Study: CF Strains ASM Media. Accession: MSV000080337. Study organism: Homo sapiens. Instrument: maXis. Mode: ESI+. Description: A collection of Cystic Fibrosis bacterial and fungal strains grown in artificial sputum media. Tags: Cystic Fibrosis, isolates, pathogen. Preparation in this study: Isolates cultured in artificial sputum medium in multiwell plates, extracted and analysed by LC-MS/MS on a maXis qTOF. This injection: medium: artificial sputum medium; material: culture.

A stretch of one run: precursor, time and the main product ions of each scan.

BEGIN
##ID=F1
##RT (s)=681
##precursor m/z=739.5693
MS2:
  [739.5587]=65
  [628.4257]=12
  [598.4966]=13
  [576.4286]=25
  [575.4248]=72
  [421.2796]=12
  [392.2808]=17
  [391.2847]=19
  [326.1613]=13
  [309.1546]=32
  [308.1502]=100
  [290.1440]=29
  [272.1346]=15
  [262.1430]=20
  [251.0933]=15
  [207.1365]=14
  [184.0710]=13
  [129.0728]=12
END

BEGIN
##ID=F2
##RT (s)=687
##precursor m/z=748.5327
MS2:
  [748.5323]=100
  [745.5391]=12
  [744.5394]=11
  [703.4015]=10
  [689.5133]=17
  [688.5141]=35
  [684.5320]=7
  [667.5409]=6
  [666.5302]=28
  [605.5396]=8
  [554.4130]=16
  [320.1479]=7
  [312.2070]=6
  [252.1010]=7
  [251.0908]=9
  [228.0885]=9
  [184.0733]=12
  [182.0796]=6
END

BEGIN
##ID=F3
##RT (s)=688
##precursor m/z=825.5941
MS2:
  [825.5958]=100
  [756.5492]=15
  [658.5154]=16
  [477.3132]=35
  [427.4072]=12
  [390.2111]=12
  [389.2424]=24
  [389.2081]=69
  [388.2437]=51
  [371.2074]=14
  [349.1443]=12
  [346.2253]=26
  [345.2189]=37
  [318.2258]=18
  [317.2248]=16
  [184.0867]=12
  [115.0749]=15
  [102.1311]=12
END

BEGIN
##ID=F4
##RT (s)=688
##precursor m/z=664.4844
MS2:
  [664.4820]=79
  [662.4673]=75
  [661.4663]=100
  [604.4927]=14
  [603.4609]=40
  [551.3571]=35
  [548.3793]=18
  [491.3435]=16
  [488.3044]=18
  [377.1913]=19
  [264.2832]=19
  [227.0971]=21
  [226.0823]=19
  [225.0798]=44
  [207.0653]=14
  [193.1241]=14
  [181.0827]=17
  [153.0901]=13
END

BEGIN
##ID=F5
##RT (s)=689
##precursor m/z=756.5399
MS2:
  [756.5381]=31
  [754.5657]=11
  [575.4985]=8
  [550.3480]=6
  [496.3548]=6
  [320.1815]=8
  [320.1508]=9
  [319.9202]=6
  [302.1398]=11
  [246.1435]=6
  [233.1736]=6
  [224.0938]=6
  [212.0911]=6
  [195.0050]=6
  [186.1254]=6
  [185.0777]=13
  [184.0752]=100
  [146.9858]=6
END

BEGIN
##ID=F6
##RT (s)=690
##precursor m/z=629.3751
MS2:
  [629.3733]=100
  [561.4082]=6
  [499.3529]=5
  [496.2882]=5
  [492.3900]=6
  [462.9805]=5
  [438.7923]=5
  [417.2524]=5
  [377.2877]=6
  [335.2457]=8
  [326.1114]=5
  [317.2181]=5
  [273.1689]=6
  [268.2988]=5
  [264.2700]=7
  [208.8919]=6
  [177.1141]=6
  [97.1021]=5
END

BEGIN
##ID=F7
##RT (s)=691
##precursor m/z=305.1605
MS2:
  [303.2178]=33
  [286.1812]=15
  [272.1678]=15
  [250.1232]=10
  [190.0922]=14
  [188.0705]=12
  [186.0603]=12
  [176.0636]=21
  [175.0661]=100
  [175.0434]=15
  [174.0560]=11
  [164.0164]=19
  [153.1217]=11
  [148.0698]=13
  [146.0627]=25
  [145.0856]=14
  [141.8712]=10
  [130.0693]=15
END

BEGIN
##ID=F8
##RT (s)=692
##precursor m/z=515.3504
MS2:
  [515.3569]=100
  [513.5139]=14
  [513.4197]=22
  [513.3574]=10
  [512.5200]=16
  [501.3801]=13
  [469.3555]=9
  [426.8100]=10
  [381.7913]=12
  [312.2930]=10
  [275.0941]=9
  [264.2633]=10
  [262.2459]=13
  [259.2431]=12
  [237.1238]=14
  [220.9473]=10
  [147.1133]=11
  [80.9544]=10
END

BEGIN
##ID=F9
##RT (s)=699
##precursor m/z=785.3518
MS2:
  [782.7171]=9
  [723.5393]=9
  [665.6202]=8
  [661.6157]=8
  [619.3005]=10
  [563.2255]=24
  [418.4374]=10
  [415.1712]=10
  [402.7412]=11
  [325.1309]=12
  [309.1351]=13
  [203.1230]=10
  [185.0761]=18
  [184.0743]=100
  [163.1158]=21
  [125.0039]=11
  [107.0469]=22
  [87.0444]=14
END

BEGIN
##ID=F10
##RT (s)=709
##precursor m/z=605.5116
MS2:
  [605.5123]=100
  [603.4085]=72
  [537.3392]=25
  [530.3823]=30
  [525.0975]=25
  [504.4557]=24
  [428.6656]=29
  [383.1672]=22
  [327.3475]=21
  [323.2559]=59
  [262.2570]=25
  [240.1391]=21
  [231.1922]=27
  [219.0585]=20
  [163.1517]=23
  [137.0703]=24
  [129.0615]=28
  [93.0683]=23
END

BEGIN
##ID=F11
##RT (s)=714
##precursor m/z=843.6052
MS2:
  [843.6049]=100
  [841.7862]=10
  [840.6401]=16
  [783.5687]=19
  [764.7644]=10
  [762.6095]=13
  [761.6073]=11
  [671.4907]=10
  [652.0897]=10
  [607.4447]=11
  [605.5942]=11
  [435.2880]=11
  [330.7433]=12
  [305.1431]=11
  [288.1204]=14
  [260.1653]=22
  [200.1269]=13
  [184.0749]=14
END

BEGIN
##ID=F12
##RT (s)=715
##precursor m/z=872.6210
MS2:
  [872.6221]=100
  [870.6033]=25
  [870.5300]=14
  [769.5324]=14
  [704.4612]=19
  [576.4987]=17
  [437.1854]=13
  [436.2341]=14
  [389.2415]=14
  [382.1714]=15
  [360.1759]=12
  [334.1721]=13
  [333.1808]=13
  [286.1822]=17
  [216.1686]=15
  [200.1256]=14
  [159.1434]=12
  [115.0769]=13
END

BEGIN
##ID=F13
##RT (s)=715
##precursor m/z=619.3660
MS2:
  [619.3652]=100
  [617.3420]=13
  [574.3815]=14
  [573.3403]=19
  [557.4387]=16
  [540.0035]=29
  [454.8757]=16
  [453.2914]=14
  [421.3585]=13
  [397.1642]=20
  [380.2386]=15
  [311.9659]=13
  [302.1641]=16
  [252.2649]=14
  [248.9858]=14
  [243.1672]=16
  [194.1280]=16
  [131.9545]=13
END

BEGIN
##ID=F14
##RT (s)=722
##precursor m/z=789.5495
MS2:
  [787.5906]=10
  [679.4638]=11
  [677.9724]=12
  [677.4548]=11
  [628.5412]=11
  [605.4929]=11
  [435.4176]=10
  [376.1726]=15
  [367.1593]=11
  [349.1782]=10
  [346.0132]=11
  [212.0996]=11
  [187.1410]=10
  [185.0792]=10
  [184.0749]=100
  [124.9221]=12
  [86.1026]=13
  [85.9661]=12
END

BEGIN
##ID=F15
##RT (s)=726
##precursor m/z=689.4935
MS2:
  [689.4998]=100
  [687.5639]=8
  [687.5175]=9
  [686.6422]=8
  [686.4315]=11
  [589.5106]=8
  [578.3647]=17
  [577.3679]=29
  [499.2882]=8
  [492.4021]=9
  [482.9641]=8
  [480.9828]=8
  [476.3120]=8
  [409.3228]=8
  [353.1320]=8
  [137.0585]=8
  [107.0957]=10
  [105.0687]=8
END

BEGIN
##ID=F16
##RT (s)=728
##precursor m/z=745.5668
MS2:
  [745.5569]=100
  [744.0246]=14
  [743.5192]=19
  [701.4357]=13
  [698.9396]=13
  [634.4712]=13
  [633.4347]=22
  [610.0067]=13
  [598.4118]=18
  [549.4064]=13
  [401.0254]=13
  [370.2016]=16
  [239.0577]=18
  [225.0381]=15
  [184.0785]=12
  [175.1330]=14
  [142.9506]=15
  [85.1040]=15
END

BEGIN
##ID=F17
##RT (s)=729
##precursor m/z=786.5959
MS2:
  [786.5884]=54
  [784.5696]=35
  [685.6288]=11
  [618.9205]=12
  [618.4316]=14
  [600.4998]=12
  [393.2177]=11
  [383.0319]=11
  [371.2388]=11
  [359.2307]=14
  [321.0946]=14
  [250.1234]=10
  [184.0755]=100
  [146.9855]=13
  [145.0905]=11
  [121.0468]=13
  [109.1028]=11
  [87.0452]=21
END

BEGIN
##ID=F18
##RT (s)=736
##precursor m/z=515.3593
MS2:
  [515.3557]=100
  [513.4565]=12
  [513.4134]=16
  [513.3529]=14
  [513.1232]=13
  [473.3370]=16
  [446.9745]=13
  [427.8597]=14
  [426.8016]=12
  [363.7883]=13
  [345.0596]=16
  [333.1995]=14
  [319.7847]=13
  [305.1297]=14
  [297.2881]=13
  [284.2738]=12
  [256.2599]=16
  [79.9683]=12
END

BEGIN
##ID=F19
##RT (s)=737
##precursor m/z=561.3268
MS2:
  [561.3278]=100
  [559.6797]=10
  [559.5211]=38
  [559.3785]=47
  [558.5402]=19
  [515.3187]=12
  [499.2319]=10
  [492.3404]=10
  [477.2844]=10
  [463.7497]=12
  [446.9865]=11
  [427.1685]=10
  [336.0097]=10
  [308.3064]=13
  [282.2793]=13
  [208.8175]=11
  [138.9079]=12
  [77.9264]=15
END

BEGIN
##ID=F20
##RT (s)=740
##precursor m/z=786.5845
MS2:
  [786.5822]=100
  [784.6394]=5
  [784.5684]=14
  [747.4861]=4
  [729.5463]=5
  [675.4658]=5
  [674.4540]=4
  [618.4352]=4
  [601.8380]=5
  [410.2239]=4
  [297.0983]=4
  [282.1009]=5
  [279.0833]=6
  [261.1647]=4
  [184.0753]=39
  [173.1562]=7
  [146.9857]=12
  [131.0335]=4
END

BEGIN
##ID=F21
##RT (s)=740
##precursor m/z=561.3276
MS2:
  [561.3278]=100
  [559.5160]=54
  [559.3867]=43
  [558.5278]=14
  [540.5181]=9
  [515.3176]=10
  [381.1654]=11
  [359.7081]=12
  [305.2715]=11
  [289.1930]=10
  [288.1966]=9
  [282.2771]=12
  [281.2893]=11
  [226.0792]=10
  [180.1076]=10
  [162.9992]=10
  [121.0682]=9
  [120.0838]=10
END

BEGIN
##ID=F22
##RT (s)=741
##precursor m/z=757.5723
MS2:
  [757.5718]=100
  [754.5415]=6
  [697.4755]=6
  [691.5151]=6
  [646.4545]=7
  [645.4379]=9
  [431.2495]=6
  [415.0422]=6
  [360.0275]=8
  [359.0338]=12
  [355.0770]=13
  [344.9824]=7
  [299.0646]=14
  [239.1009]=9
  [184.0745]=65
  [149.0451]=10
  [146.9832]=8
  [86.0989]=5
END

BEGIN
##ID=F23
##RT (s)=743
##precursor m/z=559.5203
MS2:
  [559.5141]=100
  [557.5664]=40
  [557.5190]=55
  [557.5000]=35
  [557.4901]=39
  [556.5171]=42
  [515.3220]=87
  [513.3187]=38
  [503.2932]=38
  [469.1012]=31
  [465.3844]=31
  [431.4294]=31
  [310.3160]=31
  [288.2724]=33
  [261.1583]=45
  [257.8919]=34
  [197.0006]=36
  [47.0392]=31
END

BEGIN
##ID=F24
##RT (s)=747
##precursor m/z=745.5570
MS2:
  [745.5587]=100
  [743.5886]=24
  [742.6698]=27
  [702.4382]=26
  [701.4717]=20
  [685.6074]=23
  [669.4343]=20
  [645.5795]=19
  [633.4318]=20
  [559.5068]=26
  [463.2190]=32
  [367.3307]=22
  [322.1389]=21
  [288.1805]=21
  [241.0760]=32
  [239.0553]=25
  [216.1486]=19
  [87.0471]=20
END

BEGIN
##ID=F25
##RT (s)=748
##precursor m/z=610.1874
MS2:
  [418.9962]=21
  [416.0311]=11
  [415.0420]=16
  [357.0713]=31
  [356.0739]=62
  [355.0721]=100
  [300.0618]=26
  [299.0632]=52
  [287.0095]=15
  [286.0102]=39
  [285.0155]=25
  [281.0532]=22
  [240.0985]=26
  [239.0982]=33
  [221.0883]=27
  [167.0580]=25
  [149.0469]=32
  [147.0685]=17
END

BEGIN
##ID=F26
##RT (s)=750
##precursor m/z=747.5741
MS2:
  [747.5755]=100
  [745.5609]=15
  [692.5283]=7
  [635.4451]=21
  [633.5087]=9
  [633.4387]=7
  [630.5103]=7
  [604.5385]=10
  [561.5038]=7
  [560.5268]=7
  [287.1921]=8
  [276.2721]=7
  [247.2513]=8
  [242.0837]=7
  [184.0966]=6
  [184.0696]=7
  [152.0288]=6
  [101.1071]=7
END

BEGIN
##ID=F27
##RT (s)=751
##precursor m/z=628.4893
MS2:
  [626.5742]=7
  [625.5588]=10
  [625.3234]=7
  [561.8785]=5
  [561.5026]=32
  [560.5000]=100
  [525.2387]=6
  [510.2990]=5
  [493.1129]=6
  [338.1962]=5
  [325.2463]=5
  [257.1508]=5
  [213.0877]=5
  [196.0384]=6
  [163.1136]=6
  [162.0542]=5
  [155.1451]=5
  [95.0676]=5
END

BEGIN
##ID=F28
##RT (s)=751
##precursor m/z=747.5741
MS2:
  [747.5729]=100
  [745.5628]=36
  [694.0750]=11
  [635.4415]=11
  [633.4301]=8
  [606.5441]=12
  [560.4985]=13
  [540.0522]=8
  [321.2863]=8
  [281.0005]=8
  [255.1623]=10
  [251.1172]=8
  [241.0734]=11
  [184.0754]=8
  [177.1085]=7
  [110.1036]=8
  [87.0458]=8
  [82.9464]=13
END

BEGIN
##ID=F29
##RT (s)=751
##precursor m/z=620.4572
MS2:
  [618.5966]=23
  [617.3970]=15
  [584.3149]=16
  [573.3660]=16
  [561.5082]=54
  [560.5010]=100
  [540.0176]=17
  [455.9918]=14
  [401.2873]=17
  [342.2992]=13
  [308.2870]=13
  [291.2353]=14
  [286.0177]=14
  [251.1204]=15
  [209.1176]=17
  [185.9434]=13
  [125.9951]=15
  [80.9464]=14
END

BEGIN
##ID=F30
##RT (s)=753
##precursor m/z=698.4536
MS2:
  [696.6280]=7
  [696.5801]=7
  [695.6375]=7
  [695.4971]=6
  [562.5102]=21
  [561.5068]=36
  [560.5826]=6
  [560.5046]=100
  [483.3985]=7
  [446.3663]=7
  [384.2548]=6
  [356.9251]=6
  [322.2393]=7
  [319.2159]=6
  [261.1663]=6
  [215.1448]=7
  [175.1331]=6
  [99.0808]=6
END

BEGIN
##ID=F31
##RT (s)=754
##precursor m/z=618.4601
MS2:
  [616.5719]=14
  [616.1273]=11
  [615.5757]=15
  [615.3833]=14
  [562.5995]=10
  [561.5032]=41
  [560.5023]=100
  [558.0186]=10
  [557.4492]=12
  [506.3569]=12
  [500.4632]=10
  [347.2784]=10
  [334.9286]=10
  [266.2834]=11
  [247.9269]=10
  [82.9463]=11
  [80.9650]=10
  [80.9453]=10
END

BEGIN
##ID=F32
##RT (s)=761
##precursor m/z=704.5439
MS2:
  [704.5363]=61
  [592.4210]=21
  [575.4114]=26
  [547.4081]=29
  [462.2877]=36
  [434.2906]=52
  [350.1588]=40
  [323.1676]=24
  [322.1670]=100
  [305.1567]=24
  [304.1587]=33
  [287.1502]=21
  [286.1420]=63
  [281.1393]=22
  [263.1271]=23
  [245.1163]=39
  [190.1262]=19
  [188.1061]=22
END

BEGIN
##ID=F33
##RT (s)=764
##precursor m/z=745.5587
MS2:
  [745.5569]=100
  [743.5056]=18
  [741.6188]=20
  [633.4350]=31
  [537.4031]=17
  [501.7630]=25
  [463.2540]=19
  [457.2877]=17
  [429.7779]=17
  [414.2649]=19
  [401.0368]=17
  [293.7104]=18
  [290.2120]=23
  [262.1832]=17
  [260.0856]=17
  [198.0896]=21
  [177.1060]=21
  [130.1025]=17
END

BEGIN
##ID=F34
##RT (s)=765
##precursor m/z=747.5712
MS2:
  [747.5731]=100
  [745.5591]=32
  [635.4542]=23
  [628.9882]=13
  [608.5082]=11
  [578.5289]=11
  [539.1788]=15
  [517.5446]=13
  [491.1104]=13
  [460.2673]=11
  [444.2880]=12
  [421.1503]=11
  [353.3014]=11
  [350.2032]=11
  [283.2640]=13
  [229.0931]=13
  [184.0717]=12
  [181.1175]=11
END

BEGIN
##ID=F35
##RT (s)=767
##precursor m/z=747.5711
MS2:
  [747.5723]=100
  [745.5547]=16
  [745.4380]=11
  [635.4526]=18
  [605.5458]=16
  [560.4928]=13
  [558.0999]=10
  [522.3306]=11
  [468.3924]=10
  [448.3022]=8
  [380.2537]=8
  [323.2983]=11
  [294.1628]=8
  [269.0961]=8
  [233.1848]=13
  [195.0595]=9
  [184.0742]=11
  [164.2068]=8
END

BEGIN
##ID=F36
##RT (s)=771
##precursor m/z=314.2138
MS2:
  [314.2147]=78
  [278.0102]=14
  [227.1034]=12
  [204.0939]=11
  [202.0880]=28
  [189.0746]=39
  [188.0699]=65
  [187.9633]=14
  [186.0556]=42
  [185.9221]=12
  [177.0761]=12
  [175.0644]=100
  [174.0550]=25
  [164.0522]=12
  [160.0465]=12
  [158.0632]=16
  [146.0605]=27
  [134.0641]=13
END

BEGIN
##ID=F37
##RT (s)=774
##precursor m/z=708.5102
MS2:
  [708.5093]=8
  [665.4675]=8
  [664.4591]=51
  [663.4524]=78
  [639.4975]=8
  [609.3987]=8
  [608.4733]=9
  [608.3940]=50
  [607.3892]=100
  [553.3336]=14
  [552.3322]=25
  [551.3293]=86
  [497.2809]=8
  [496.2629]=20
  [495.2632]=64
  [439.2023]=9
  [191.1216]=8
  [97.1056]=8
END

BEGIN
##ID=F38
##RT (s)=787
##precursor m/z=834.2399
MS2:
  [776.5975]=14
  [503.0966]=15
  [431.0913]=19
  [429.0887]=14
  [415.0404]=15
  [357.0687]=19
  [356.0746]=33
  [355.1257]=14
  [355.0727]=100
  [299.0607]=31
  [295.1021]=13
  [239.0970]=17
  [225.0462]=26
  [184.0743]=26
  [173.0822]=15
  [167.1190]=14
  [166.0993]=17
  [149.0474]=16
END

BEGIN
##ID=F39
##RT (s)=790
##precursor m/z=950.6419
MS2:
  [867.4377]=7
  [781.5521]=12
  [780.5632]=9
  [760.5773]=7
  [756.5478]=7
  [636.7457]=7
  [570.9102]=7
  [560.8429]=7
  [529.2606]=9
  [413.3268]=7
  [292.2746]=9
  [290.2086]=7
  [289.1974]=37
  [288.1959]=89
  [287.1871]=13
  [286.1808]=100
  [285.1312]=7
  [284.2089]=8
END

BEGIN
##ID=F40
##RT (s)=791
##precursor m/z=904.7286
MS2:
  [773.3643]=12
  [664.4561]=29
  [663.4528]=55
  [608.4448]=12
  [607.3846]=18
  [575.5009]=24
  [362.9333]=13
  [341.3214]=15
  [337.2680]=16
  [283.0241]=21
  [248.1209]=12
  [247.1684]=35
  [243.2868]=25
  [242.2867]=100
  [242.2475]=13
  [226.9500]=21
  [124.0849]=19
  [59.9681]=12
END

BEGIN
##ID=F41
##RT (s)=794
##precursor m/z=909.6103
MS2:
  [629.5528]=16
  [622.6787]=11
  [576.4778]=10
  [575.5060]=23
  [393.4260]=10
  [286.9924]=13
  [283.0181]=14
  [273.2180]=11
  [248.1738]=14
  [247.2117]=13
  [247.1690]=100
  [247.1207]=11
  [246.2451]=16
  [244.1241]=10
  [242.2848]=18
  [206.1424]=11
  [162.0776]=22
  [124.0888]=58
END

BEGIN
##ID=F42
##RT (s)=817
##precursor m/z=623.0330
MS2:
  [623.0303]=100
  [570.2924]=8
  [558.0151]=19
  [541.0131]=14
  [540.0070]=49
  [477.9892]=24
  [475.9874]=16
  [462.1719]=9
  [457.9868]=9
  [427.4771]=8
  [413.9793]=9
  [395.7042]=9
  [394.0294]=8
  [393.9750]=14
  [384.3317]=8
  [376.3689]=8
  [354.9229]=12
  [125.9929]=13
END

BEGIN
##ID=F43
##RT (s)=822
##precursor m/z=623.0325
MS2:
  [623.0322]=100
  [558.0181]=46
  [541.0120]=16
  [540.0077]=92
  [496.0025]=12
  [477.9914]=41
  [475.9911]=14
  [455.9909]=46
  [415.9754]=27
  [413.9887]=22
  [373.9588]=11
  [336.9510]=11
  [333.9536]=11
  [331.9545]=25
  [329.7432]=11
  [304.9179]=11
  [267.9417]=14
  [245.9374]=12
END

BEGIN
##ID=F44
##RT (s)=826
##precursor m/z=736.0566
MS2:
  [661.7246]=11
  [645.0191]=15
  [644.1199]=12
  [644.0191]=100
  [622.0322]=17
  [554.8047]=13
  [514.7881]=10
  [510.7796]=14
  [440.2253]=10
  [428.3365]=10
  [395.9612]=12
  [378.8216]=13
  [339.2206]=14
  [176.0440]=11
  [149.0072]=11
  [120.9328]=11
  [115.0377]=14
  [110.0723]=10
END

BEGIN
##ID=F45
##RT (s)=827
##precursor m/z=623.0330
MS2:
  [623.0363]=57
  [621.4647]=10
  [558.0155]=27
  [541.0104]=17
  [540.0078]=100
  [496.0022]=10
  [477.9918]=45
  [475.9959]=19
  [415.9749]=15
  [413.9791]=11
  [393.9751]=15
  [354.9413]=11
  [331.9561]=13
  [331.0003]=10
  [329.9647]=12
  [291.9430]=13
  [290.9288]=10
  [186.9613]=12
END
